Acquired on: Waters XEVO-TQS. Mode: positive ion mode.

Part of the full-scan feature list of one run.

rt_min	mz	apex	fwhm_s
7.66	59.011	3.5e7	10
7.66	642.915	3.3e7	8
7.66	58.819	3.2e7	8
7.70	642.403	4.6e7	10
7.70	642.467	4.5e7	10
7.70	642.338	4.4e7	10
7.70	642.211	4.3e7	10
7.70	642.595	4.3e7	10
7.70	642.531	4.1e7	10
7.70	598.931	4.1e7	8
7.70	598.995	4.0e7	10
7.70	642.082	3.9e7	12
7.70	642.146	3.8e7	8
7.70	642.787	3.6e7	10
7.70	642.851	3.4e7	8
7.73	598.419	5.3e7	10
7.73	598.291	5.2e7	10
7.73	598.355	5.2e7	10
7.73	598.547	5.1e7	10
7.73	598.099	4.3e7	10
7.73	598.675	4.2e7	10
7.73	598.035	4.2e7	10
7.73	598.803	4.1e7	8
7.73	598.739	3.7e7	8
7.73	832.481	2.7e7	8
7.77	598.483	5.4e7	10
7.77	554.435	5.4e7	10
7.77	554.243	5.3e7	10
7.77	554.179	5.3e7	10
7.77	598.611	5.2e7	10
7.77	554.307	5.1e7	10
7.77	554.371	5.1e7	10
7.77	554.115	5.0e7	10
7.77	598.227	4.9e7	12
7.77	554.627	4.4e7	10
7.77	598.163	4.4e7	10
7.77	554.051	4.1e7	10
7.77	554.691	3.9e7	8
7.77	554.755	3.7e7	8
7.77	554.819	3.4e7	8
7.77	658.984	2.9e7	16
7.77	832.353	2.9e7	8
7.80	700.406	5.4e7	12
7.80	700.598	5.0e7	14
7.80	554.499	4.7e7	10
7.80	554.563	4.3e7	10
7.80	744.389	4.2e7	8
7.80	700.278	4.1e7	14
7.80	744.581	4.1e7	8
7.80	744.453	4.0e7	8
7.80	744.517	3.9e7	8
7.80	510.450	3.9e7	10
7.80	744.645	3.9e7	10
7.80	744.261	3.9e7	10
7.80	744.325	3.9e7	10
7.80	744.133	3.8e7	10
7.80	744.197	3.7e7	10
7.80	744.709	3.5e7	8
7.80	510.258	3.4e7	10
7.80	700.790	3.1e7	8
7.80	510.578	3.1e7	10
7.80	658.408	3.0e7	14
7.80	744.069	3.0e7	10
7.80	715.899	2.9e7	12
7.80	671.917	2.5e7	12
7.83	700.470	4.8e7	14
7.83	700.214	4.4e7	14
7.83	700.534	4.4e7	12
7.83	700.342	4.3e7	14
7.83	700.662	4.2e7	12
7.83	700.086	4.0e7	12
7.83	700.726	3.9e7	12
7.83	700.150	3.8e7	12
7.83	510.386	3.7e7	10
7.83	510.322	3.7e7	10
7.83	510.194	3.4e7	10
7.83	700.022	3.3e7	12
7.83	510.514	3.2e7	10
7.83	700.982	3.0e7	10
7.83	658.344	2.9e7	18
7.83	701.110	2.8e7	8
7.83	701.174	2.7e7	8
7.87	700.854	3.1e7	8
7.87	659.112	2.7e7	14
7.90	612.440	3.8e7	8
7.90	612.312	3.5e7	8
7.90	612.376	3.5e7	8
7.90	612.184	3.3e7	8
7.90	612.120	3.1e7	8
7.90	612.568	3.1e7	8
7.90	658.280	3.1e7	18
7.90	612.632	3.0e7	8
7.90	803.928	2.7e7	14
7.90	717.244	2.5e7	18
7.90	759.882	2.4e7	12
7.94	358.257	5.4e7	10
7.94	612.248	3.6e7	8
7.94	612.504	3.5e7	8
7.94	659.176	2.7e7	14
7.97	145.469	6.3e7	10
7.97	147.454	3.3e7	8
8.00	358.193	4.4e7	10
8.11	415.051	4.5e7	12
8.11	801.239	4.1e7	18
8.11	415.179	4.0e7	12
8.11	801.943	4.0e7	14
8.11	414.859	3.9e7	10
8.11	802.391	3.6e7	22
8.11	802.455	3.6e7	18
8.11	802.199	3.5e7	24
8.14	816.796	6.2e7	22
8.14	816.924	5.0e7	20
8.14	801.623	4.9e7	14
8.14	801.431	4.5e7	16
8.14	801.751	4.4e7	16
8.14	801.687	4.4e7	18
8.14	801.879	4.3e7	16
8.14	801.495	4.3e7	18
8.14	816.988	4.2e7	18
8.14	802.263	3.8e7	22
8.14	817.180	3.8e7	18
8.14	817.052	3.7e7	16
8.14	817.116	3.7e7	16
8.14	802.327	3.5e7	20
8.14	802.583	3.5e7	16
8.14	803.928	3.4e7	14
8.14	671.917	3.0e7	8
8.17	816.860	5.2e7	22
8.17	801.367	4.7e7	22
8.17	801.303	4.4e7	22
8.17	672.621	3.9e7	14
8.17	789.843	3.6e7	10
8.17	817.372	3.6e7	14
8.17	817.308	3.5e7	16
8.17	817.244	3.3e7	18
8.17	820.765	3.3e7	8
8.17	659.176	3.2e7	10
8.21	658.472	3.9e7	39
8.21	802.519	3.7e7	18
8.21	786.962	3.7e7	12
8.21	659.048	3.6e7	41
8.21	804.888	3.5e7	39
8.21	761.354	3.4e7	43
8.21	760.842	3.3e7	37
8.21	716.924	3.2e7	12
8.21	776.463	3.0e7	10
8.24	269.061	5.2e7	14
8.24	658.536	4.7e7	53
8.24	268.933	4.6e7	14
8.24	268.805	4.6e7	12
8.24	268.997	4.6e7	14
8.24	269.125	4.4e7	24
8.24	658.984	3.9e7	8
8.24	658.344	3.1e7	14
8.28	601.236	5.2e7	12
8.28	658.600	4.4e7	92
8.28	658.664	4.4e7	49
8.28	658.728	4.2e7	88
8.28	601.044	4.2e7	10
8.28	658.792	3.9e7	39
8.28	658.856	3.7e7	41
8.28	658.920	3.7e7	39
8.28	658.216	3.6e7	45
8.28	761.226	3.6e7	41
8.28	659.112	3.5e7	14
8.28	804.952	3.4e7	43
8.28	658.280	3.3e7	12
8.31	363.508	6.5e7	57
8.31	657.896	5.3e7	92
8.31	761.162	3.8e7	41
8.34	363.572	5.2e7	33
8.38	363.315	9.3e7	100
8.38	363.379	9.2e7	86
8.38	363.444	8.8e7	41
8.38	832.417	8.4e7	8
8.38	789.587	8.3e7	49
8.38	358.257	6.5e7	10
8.38	789.715	6.0e7	47
8.38	789.779	5.7e7	43
8.38	358.193	5.2e7	8
8.41	789.459	9.2e7	84
8.41	789.651	7.2e7	86
8.41	657.768	6.1e7	71
8.41	657.832	5.9e7	71
8.41	310.170	5.2e7	24
8.41	658.024	4.7e7	55
8.41	658.088	4.6e7	49
8.41	657.960	4.5e7	96
8.41	658.152	4.0e7	47
8.48	809.305	3.9e7	8
8.51	809.561	4.8e7	12
8.51	809.625	4.4e7	14
8.51	820.381	4.2e7	10
8.51	804.056	4.1e7	12
8.51	809.369	4.1e7	14
8.55	801.495	5.0e7	12
8.55	809.433	4.7e7	14
8.55	760.522	4.4e7	8
8.55	603.605	4.3e7	12
8.55	820.253	3.9e7	12
